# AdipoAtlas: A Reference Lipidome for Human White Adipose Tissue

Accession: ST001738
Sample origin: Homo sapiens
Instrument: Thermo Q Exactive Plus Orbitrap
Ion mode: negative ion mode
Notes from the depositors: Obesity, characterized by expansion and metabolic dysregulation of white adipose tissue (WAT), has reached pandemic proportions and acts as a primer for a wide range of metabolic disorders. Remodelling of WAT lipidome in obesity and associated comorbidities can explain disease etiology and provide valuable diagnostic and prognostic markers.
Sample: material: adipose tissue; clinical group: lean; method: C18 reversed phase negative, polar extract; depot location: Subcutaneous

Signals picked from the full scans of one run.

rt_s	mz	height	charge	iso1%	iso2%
837	401.925	6.6e4	-	-	-
838	506.861	5.3e4	-	-	-
838	469.913	5.2e4	-	-	-
838	364.878	4.8e4	-	-	-
838	158.978	7.0e5	-	-	-
838	451.292	1.2e5	-	-	-
839	142.896	1.0e5	-	-	-
840	442.894	2.1e5	-	-	-
842	234.912	5.7e4	-	-	-
843	167.837	4.8e4	-	-	-
844	609.170	8.1e4	1	28	-
844	259.934	6.3e4	-	-	-
844	629.415	5.6e4	1	38	-
844	170.833	4.4e4	-	-	-
844	769.503	4.0e4	1	47	-
844	438.874	6.0e4	-	-	-
844	318.952	4.3e4	-	-	-
846	468.897	1.1e5	-	-	-
847	390.892	1.3e5	-	-	-
847	607.422	5.1e4	-	-	-
849	400.909	9.1e4	-	-	-
850	240.929	1.3e5	-	-	-
850	228.963	9.2e4	-	-	-
850	170.944	8.9e4	-	-	-
850	356.888	4.8e4	-	-	-
850	176.923	4.2e4	-	-	-
850	296.890	8.8e4	-	-	-
851	158.978	6.8e5	-	-	-
851	363.942	6.9e4	-	-	-
853	332.922	9.7e4	-	-	-
854	521.914	5.2e4	-	-	-
856	216.937	6.7e4	-	-	-
856	463.896	4.6e4	-	-	-
857	216.937	5.9e4	-	-	-
859	384.935	8.4e5	-	-	-
859	644.851	1.3e5	-	-	-
859	604.872	7.3e4	-	-	-
859	537.900	4.6e4	-	-	-
860	492.899	8.6e4	-	-	-
860	526.423	5.0e4	-	-	-
862	206.973	2.7e5	-	-	-
862	666.842	5.8e4	-	-	-
863	656.885	1.3e5	1	16	-
863	481.445	7.1e4	-	-	-
863	385.939	6.5e4	-	-	-
863	545.445	6.0e4	-	-	-
863	526.466	4.6e4	-	-	-
863	625.365	4.5e4	1	46	-
863	848.813	4.1e4	-	-	-
863	588.837	6.7e4	-	-	-
863	551.448	5.2e4	-	-	-
864	186.929	2.3e5	-	-	-
865	480.442	1.9e5	-	-	-
865	583.884	4.7e4	-	-	-
865	216.937	4.7e4	-	-	-
865	718.856	1.4e5	1	21	-
865	498.916	9.8e4	-	-	-
865	712.839	8.6e4	-	-	-
865	724.873	8.2e4	-	-	-
865	560.886	6.7e4	-	-	-
865	634.891	5.5e4	-	-	-
865	580.866	4.3e4	-	-	-
866	543.438	8.7e5	1	34	-
866	640.425	1.6e5	1	39	-
866	594.435	1.4e5	1	36	-
866	566.903	7.7e4	-	-	-
866	453.926	7.1e4	-	-	-
866	596.411	7.1e4	-	-	-
866	780.826	5.7e4	-	-	-
866	520.910	4.4e5	-	-	-
866	650.868	2.2e5	-	-	-
866	552.444	2.1e5	1	39	-
866	444.891	8.2e4	-	-	-
866	526.867	7.9e4	-	-	-
866	628.874	5.1e4	-	-	-
866	854.830	4.7e4	-	-	-
867	588.898	3.0e5	1	14	6
867	288.936	1.2e5	-	-	-
867	786.843	7.7e4	-	-	-
868	356.924	6.9e4	-	-	-
868	458.879	1.0e5	-	-	-
868	640.839	8.0e4	-	-	-
868	792.860	4.3e4	-	-	-
870	115.921	5.3e5	-	-	-
870	100.905	2.4e5	-	-	-
870	265.951	6.4e4	-	-	-
870	531.883	4.3e4	-	-	-
874	160.976	1.1e5	-	-	-
875	552.463	4.2e4	1	40	-
875	1207.766	4.1e4	1	81	-
876	505.372	5.8e4	-	-	-
876	819.518	4.9e4	-	-	-
878	923.497	9.7e4	-	-	-
878	709.506	4.3e4	-	-	-
878	777.493	4.1e4	-	-	-
879	721.541	1.6e5	-	-	-
879	855.509	1.6e5	1	50	-
879	788.525	1.4e5	-	-	-
880	720.538	6.9e5	-	-	-
880	789.528	4.2e4	-	-	-
881	787.522	3.2e5	-	-	-
881	216.937	6.0e4	-	-	-
881	659.511	4.4e4	-	-	-
881	693.471	6.2e4	1	47	-
881	991.484	5.1e4	-	-	-
881	924.500	4.4e4	-	-	-
885	216.937	5.8e4	-	-	-
887	158.978	7.4e5	-	-	-
888	1151.706	5.6e4	1	87	-
888	875.508	4.9e4	-	-	-
888	722.498	4.9e4	-	-	-
890	685.525	6.4e4	1	54	-
892	881.525	2.2e5	1	59	-
892	1017.500	6.6e4	1	60	-
892	813.538	4.4e5	1	45	11
892	653.515	2.0e5	1	41	8
892	949.512	1.1e5	1	50	-
892	735.521	5.6e4	1	47	32
892	943.495	5.0e4	-	-	-
892	1085.487	4.8e4	-	-	-
892	803.509	4.0e4	1	63	-
893	795.518	7.1e4	-	-	-
897	528.439	7.0e4	-	-	-
898	216.937	4.8e4	-	-	-
899	546.457	3.1e5	-	-	-
899	597.454	1.2e5	-	-	-
899	483.460	1.1e5	-	-	-
899	598.427	7.2e4	-	-	-
899	132.118	5.3e4	-	-	-
901	554.459	4.7e5	1	31	-
901	596.451	2.9e5	-	-	-
901	531.473	1.7e5	1	12	-
901	572.489	1.0e5	-	-	-
901	798.529	5.3e4	-	-	-
901	833.519	4.7e4	1	44	-
901	525.464	4.0e4	-	-	-
901	482.457	2.9e5	-	-	-
901	553.464	1.1e5	-	-	-
901	627.380	5.4e4	1	42	-
902	545.454	9.4e5	-	-	-
902	115.921	4.0e5	-	-	-
902	642.441	1.9e5	1	46	-
902	547.460	6.9e4	-	-	-
902	748.513	1.5e5	1	47	-
902	637.520	7.9e4	1	45	-
903	528.489	9.7e4	-	-	-
903	666.842	4.5e4	-	-	-
907	874.561	8.5e4	1	52	-
908	857.519	1.4e5	1	47	-
909	771.518	3.0e5	1	41	15
912	883.534	2.9e5	1	51	17
912	577.333	9.9e4	-	-	-
912	839.506	5.0e4	1	51	-
913	824.545	1.5e5	-	-	-
913	156.981	5.9e4	-	-	-
913	505.371	7.1e4	-	-	-
915	419.353	2.0e5	1	29	-
915	146.966	8.9e4	-	-	-
915	775.533	1.5e5	-	-	-
916	160.976	1.2e5	-	-	-
917	310.931	8.0e5	-	-	-
919	721.551	1.1e5	1	33	-
919	774.529	3.4e5	-	-	-
919	842.516	6.0e4	-	-	-
920	776.536	4.4e4	-	-	-
920	155.874	5.8e4	-	-	-
921	216.937	5.5e4	-	-	-
923	859.534	8.6e4	-	-	-
927	868.532	1.0e5	-	-	-
927	800.545	5.3e5	-	-	-
927	734.554	4.6e5	-	-	-
927	850.560	4.4e5	-	-	-
927	707.487	7.0e4	-	-	-
927	598.505	5.7e4	1	38	-
927	936.520	5.0e4	-	-	-
927	870.527	4.4e4	-	-	-
930	733.550	1.1e6	-	-	-
930	851.564	2.3e5	-	-	-
930	801.536	1.1e5	-	-	-
930	918.548	8.1e4	1	62	-
930	937.512	4.7e4	-	-	-
931	735.557	1.2e5	1	22	-
931	869.523	9.3e4	-	-	-
931	802.540	7.4e4	-	-	-
931	852.567	6.9e4	1	22	-
931	797.534	4.8e4	-	-	-
931	986.535	4.3e4	-	-	-
931	765.576	4.3e4	1	41	-
932	310.931	6.6e5	-	-	-
934	316.948	1.1e6	-	-	-
935	310.931	6.6e5	-	-	-
935	1173.761	2.4e5	1	74	-
937	160.976	1.0e5	-	-	-
939	135.011	5.0e4	-	-	-
940	824.545	4.4e5	1	48	-
940	960.520	4.4e4	-	-	-
940	538.484	1.3e5	1	34	-
940	892.532	8.9e4	1	43	-
944	826.561	6.1e5	1	48	14
944	894.548	1.0e5	1	60	-
944	962.536	5.8e4	-	-	-
944	764.564	5.4e4	-	-	-
945	780.518	4.4e4	1	52	-
946	763.561	1.1e5	-	-	-
947	1175.776	2.2e5	1	82	41
948	263.877	7.0e4	-	-	-
949	256.955	1.0e5	-	-	-
949	402.885	7.4e4	1	28	-
949	333.898	1.0e5	-	-	-
949	204.124	7.8e4	-	-	-
949	296.951	5.9e4	-	-	-
949	295.954	5.4e4	-	-	-
950	310.931	8.5e5	-	-	-
950	364.938	7.0e4	-	-	-
950	802.553	5.8e4	-	-	-
950	808.550	5.3e4	-	-	-
950	816.532	4.0e4	-	-	-
951	310.931	8.6e5	-	-	-
951	519.386	8.4e5	1	32	-
951	204.017	1.1e5	-	-	-
952	180.973	7.8e5	-	-	-
952	206.973	4.5e5	-	-	-
952	294.953	4.0e5	-	-	-
952	205.014	1.5e5	-	-	-
952	105.017	1.2e5	-	-	-
952	101.934	8.9e4	-	-	-
952	221.025	7.4e4	-	-	-
952	365.342	6.4e4	1	31	-
952	104.021	6.3e4	-	-	-
952	610.273	4.4e4	1	40	-
952	563.353	4.3e4	-	-	-
952	362.941	4.5e5	-	-	-
952	801.549	1.9e5	-	-	-
952	160.935	1.2e5	-	-	-
952	116.921	1.2e5	-	-	-
952	115.021	7.4e4	-	-	-
952	557.305	4.8e4	-	-	-
952	762.529	4.7e4	-	-	-
952	404.882	4.6e4	-	-	-
952	823.549	4.4e4	-	-	-
952	641.331	4.0e4	-	-	-
953	138.987	4.0e4	-	-	-
953	591.348	9.9e4	1	43	-
953	249.964	8.9e4	-	-	-
953	812.545	4.3e4	-	-	-
954	518.390	2.1e5	-	-	-
954	625.449	8.2e4	1	32	-
954	509.357	7.4e4	-	-	-
954	521.392	6.2e4	-	-	-
954	620.302	4.2e4	-	-	-
954	869.536	4.1e4	-	-	-
955	136.862	2.8e5	-	-	-
955	159.975	1.6e5	-	-	-
955	102.902	1.2e5	-	-	-
955	156.981	7.6e4	-	-	-
955	136.863	9.6e5	-	-	-
955	115.921	9.1e5	-	-	-
955	100.933	6.2e5	-	-	-
955	586.505	2.0e5	1	38	-
955	138.860	2.0e5	-	-	-
955	100.904	1.9e5	-	-	-
955	528.463	7.7e4	-	-	-
956	1068.668	1.1e5	1	67	24
957	100.905	2.5e5	-	-	-
957	576.476	5.3e4	1	40	-
959	1012.496	7.1e4	-	-	-
960	870.505	4.3e4	1	43	-
961	876.521	1.8e5	-	-	-
961	944.509	1.2e5	1	57	-
961	798.505	4.5e4	1	44	39
963	544.450	3.9e5	1	32	29
963	165.979	1.3e5	-	-	-
963	136.872	9.7e4	-	-	-
963	134.875	8.1e4	-	-	-
963	170.833	4.4e4	-	-	-
963	293.176	1.1e5	-	-	-
963	309.174	4.3e4	-	-	-
964	808.534	4.8e5	1	42	-
964	139.007	3.8e5	-	-	-
964	189.008	6.2e4	-	-	-
964	180.862	5.6e4	-	-	-
964	190.891	5.3e4	-	-	-
964	188.894	5.2e4	-	-	-
964	334.897	4.9e4	-	-	-
964	523.328	4.2e4	-	-	-
964	226.966	1.1e6	1	4	15
964	788.545	1.9e5	-	-	-
964	157.012	1.7e5	-	-	-
964	571.469	1.7e5	1	30	-
964	249.978	1.3e5	-	-	-
964	180.900	4.8e4	-	-	-
964	664.539	4.7e4	-	-	-
964	814.560	4.1e4	-	-	-
964	325.184	4.0e4	-	-	-
965	227.967	1.5e5	1	19	-
965	130.983	1.4e5	1	11	14
965	852.572	1.4e5	1	56	-
965	841.521	1.1e5	-	-	-
965	784.550	8.7e4	-	-	-
965	144.904	7.7e4	-	-	-
965	198.922	7.6e4	-	-	-
965	146.901	7.5e4	-	-	-
965	145.050	6.3e4	-	-	-
965	597.305	5.8e4	1	37	-
965	147.066	4.0e4	-	-	-
965	146.961	2.0e5	-	-	-
965	154.933	9.1e4	-	-	-
965	176.960	5.9e4	-	-	-
965	159.982	5.3e4	-	-	-
965	172.023	4.0e4	-	-	-
966	663.536	8.7e4	-	-	-
966	265.148	8.5e4	-	-	-
966	235.926	8.3e4	-	-	-
966	156.929	5.1e4	-	-	-
966	124.991	4.8e4	-	-	-
966	721.502	5.8e5	1	42	-
966	737.537	5.4e5	1	39	70
966	788.523	2.5e5	1	43	-
966	117.000	1.8e5	-	-	-
966	547.322	1.8e5	1	38	-
966	532.353	1.6e5	-	-	-
966	514.275	1.3e5	1	37	-
966	597.485	1.1e5	1	37	-
966	756.518	1.1e5	-	-	-
966	876.576	1.0e5	1	53	-
966	814.539	9.9e4	-	-	-
966	802.538	8.6e4	1	63	-
966	572.463	7.4e4	1	45	-
966	749.526	7.4e4	-	-	-
966	836.544	6.7e4	1	47	-
966	746.542	6.1e4	-	-	-
966	842.525	6.0e4	-	-	-
966	209.095	5.6e4	-	-	-
966	810.527	5.2e4	1	52	-
966	445.368	5.1e4	-	-	-
966	545.346	5.0e4	-	-	-
966	951.528	4.7e4	1	65	-
966	785.553	4.4e4	-	-	-
966	1013.499	4.4e4	1	55	-
967	570.466	1.9e5	-	-	-
967	128.035	1.1e5	-	-	-
967	110.943	7.8e4	-	-	-
967	200.919	4.9e4	-	-	-
967	196.023	4.1e4	-	-	-
968	172.958	4.2e4	-	-	-
968	747.520	6.5e5	1	42	-
968	184.007	2.1e5	-	-	-
968	146.938	1.4e5	-	-	-
968	190.928	1.3e5	-	-	-
968	530.353	1.1e5	-	-	-
968	707.487	7.7e4	-	-	-
968	575.356	4.6e4	-	-	-
969	163.005	6.2e4	-	-	-
969	157.050	5.8e4	-	-	-
969	102.949	4.9e4	-	-	-
969	154.924	4.8e4	-	-	-
969	116.004	4.8e4	-	-	-
970	531.349	4.4e5	-	-	-
970	583.504	4.9e4	-	-	-
970	534.488	4.6e4	-	-	-
970	475.360	4.5e4	-	-	-
970	383.353	4.2e4	-	-	-
970	146.923	4.0e4	-	-	-
971	851.563	3.7e5	-	-	-
971	783.537	5.4e4	-	-	-
971	887.671	4.7e4	-	-	-
971	110.934	1.5e5	-	-	-
971	152.925	1.2e5	-	-	-
971	807.538	4.4e4	-	-	-
971	689.548	4.4e4	-	-	-
972	782.534	1.1e5	-	-	-
973	850.560	7.3e5	-	-	-
973	906.616	2.8e5	1	56	19
973	789.557	1.2e5	-	-	-
973	799.527	9.5e4	-	-	-
973	786.528	7.6e4	-	-	-
973	473.363	4.0e4	-	-	-
973	528.463	2.5e5	1	32	-
973	751.562	9.5e4	1	50	-
973	526.447	7.7e4	-	-	-
973	799.549	7.6e4	-	-	-
973	662.477	4.6e4	-	-	-
974	108.935	3.2e5	-	-	-
974	146.961	1.1e5	-	-	-
974	752.524	1.0e5	1	50	11
974	693.471	5.5e4	-	-	-
974	134.865	1.0e6	-	-	-
974	102.902	1.3e5	-	-	-
974	806.534	7.8e4	-	-	-
974	918.548	5.0e4	-	-	-
974	254.990	4.7e4	-	-	-
975	134.866	8.9e5	-	-	-
975	687.541	5.7e5	1	36	-
975	750.508	3.7e5	1	43	-
975	760.558	3.3e5	1	44	-
975	1450.132	2.9e5	1	97	50
975	788.553	2.8e5	-	-	-
975	817.560	2.2e5	-	-	-
975	451.291	2.1e5	1	26	-
975	776.523	1.8e5	1	52	-
